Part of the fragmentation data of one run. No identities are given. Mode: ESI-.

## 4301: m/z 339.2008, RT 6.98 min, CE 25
strong (>30%): 339.200
medium (5-30%): 134.976 202.965 270.931
weak (<5%): 80.968

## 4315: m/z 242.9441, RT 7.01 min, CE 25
strong (>30%): 174.956
medium (5-30%): 146.961

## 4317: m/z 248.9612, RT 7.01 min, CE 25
strong (>30%): 112.985
medium (5-30%): 180.912
weak (<5%): 180.924 180.973

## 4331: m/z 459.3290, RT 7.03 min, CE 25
strong (>30%): 459.329
weak (<5%): 102.956 174.957 226.289 254.921 322.901 451.759

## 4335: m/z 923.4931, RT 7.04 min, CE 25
strong (>30%): 855.502
medium (5-30%): 111.931 112.985 131.022 162.025 241.012 242.900 253.216 484.889 582.980 665.431 786.884 862.799

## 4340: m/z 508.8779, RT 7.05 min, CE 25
strong (>30%): 174.956 304.915
medium (5-30%): 213.831 301.946
weak (<5%): 82.899 244.275 267.741 372.903

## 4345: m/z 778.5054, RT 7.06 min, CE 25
strong (>30%): 174.864 214.011 214.032 222.219 307.134 404.246

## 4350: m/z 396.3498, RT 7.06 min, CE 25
strong (>30%): 396.349
medium (5-30%): 174.956 191.947
weak (<5%): 117.042 192.928 217.057 259.932

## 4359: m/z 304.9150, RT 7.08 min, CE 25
strong (>30%): 174.956
medium (5-30%): 146.961
weak (<5%): 304.915

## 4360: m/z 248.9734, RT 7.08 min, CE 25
strong (>30%): 112.985 248.974
medium (5-30%): 180.912
weak (<5%): 180.923 180.972

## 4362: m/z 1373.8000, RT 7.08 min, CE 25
strong (>30%): 214.041 290.090 291.769 295.934 504.745 534.758

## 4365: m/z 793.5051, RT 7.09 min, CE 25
strong (>30%): 253.217 281.250 301.217 793.496
medium (5-30%): 96.116 112.985 154.160 257.834 329.251 502.961

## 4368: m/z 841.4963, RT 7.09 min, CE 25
strong (>30%): 112.985
medium (5-30%): 174.033 418.286 601.713

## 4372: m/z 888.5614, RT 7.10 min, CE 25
strong (>30%): 112.985
medium (5-30%): 85.006 209.236 211.225 419.806

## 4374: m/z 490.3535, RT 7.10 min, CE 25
strong (>30%): 422.365
medium (5-30%): 218.983 408.288 490.355
weak (<5%): 123.136 136.886 215.868

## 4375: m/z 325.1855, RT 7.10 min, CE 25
strong (>30%): 189.008 325.186
medium (5-30%): 144.943 146.961 174.956
weak (<5%): 104.953 108.924 126.904 170.099 214.175

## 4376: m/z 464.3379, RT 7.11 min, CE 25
strong (>30%): 396.350
medium (5-30%): 88.079 92.928 139.156 174.956 191.946 215.913 464.339

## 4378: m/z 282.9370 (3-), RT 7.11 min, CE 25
strong (>30%): 146.961 214.949
medium (5-30%): 88.322 146.982 152.978 202.112 215.627 215.648 301.909 320.434 338.624

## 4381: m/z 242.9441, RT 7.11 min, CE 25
strong (>30%): 174.956
medium (5-30%): 146.961

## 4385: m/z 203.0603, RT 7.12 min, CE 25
strong (>30%): 161.013
medium (5-30%): 114.938 118.966 156.999 203.061
weak (<5%): 129.004 156.956 158.997 160.893 175.066

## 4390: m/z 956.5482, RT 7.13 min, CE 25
strong (>30%): 112.985
medium (5-30%): 105.958 217.926 320.806 354.168 355.999

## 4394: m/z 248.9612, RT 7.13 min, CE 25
strong (>30%): 112.985
medium (5-30%): 180.912
weak (<5%): 180.924 180.972

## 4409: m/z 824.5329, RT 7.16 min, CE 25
strong (>30%): 125.097 171.103 201.113 227.202 255.234
medium (5-30%): 403.170 419.383 438.912 706.786

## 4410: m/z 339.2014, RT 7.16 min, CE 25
strong (>30%): 339.200
medium (5-30%): 112.985 134.976 202.964 264.915 270.888 310.921

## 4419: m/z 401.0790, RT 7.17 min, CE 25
strong (>30%): 112.985 331.109 357.089
medium (5-30%): 96.008 119.135 127.990 180.973 264.875 264.938 313.099

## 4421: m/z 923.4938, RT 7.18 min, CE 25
strong (>30%): 112.985 259.297 299.234 395.364 597.125 855.502

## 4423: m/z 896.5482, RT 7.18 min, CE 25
strong (>30%): 89.537 106.531 147.520 301.219 419.194

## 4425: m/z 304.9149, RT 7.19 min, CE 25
strong (>30%): 174.956
medium (5-30%): 146.961
weak (<5%): 304.915

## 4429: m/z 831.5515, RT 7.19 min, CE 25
strong (>30%): 112.985
medium (5-30%): 115.995 152.995 241.013 253.218 279.233 438.160 457.946 494.345 684.819 703.542

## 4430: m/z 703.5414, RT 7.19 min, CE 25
strong (>30%): 168.043 703.542
medium (5-30%): 78.958
weak (<5%): 301.942 309.200 520.185 543.209

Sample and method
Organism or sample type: Homo sapiens
Instrument: ABI Sciex 6600 TripleTOF
Material: Cultured cells
Genotype: wild type
Strain: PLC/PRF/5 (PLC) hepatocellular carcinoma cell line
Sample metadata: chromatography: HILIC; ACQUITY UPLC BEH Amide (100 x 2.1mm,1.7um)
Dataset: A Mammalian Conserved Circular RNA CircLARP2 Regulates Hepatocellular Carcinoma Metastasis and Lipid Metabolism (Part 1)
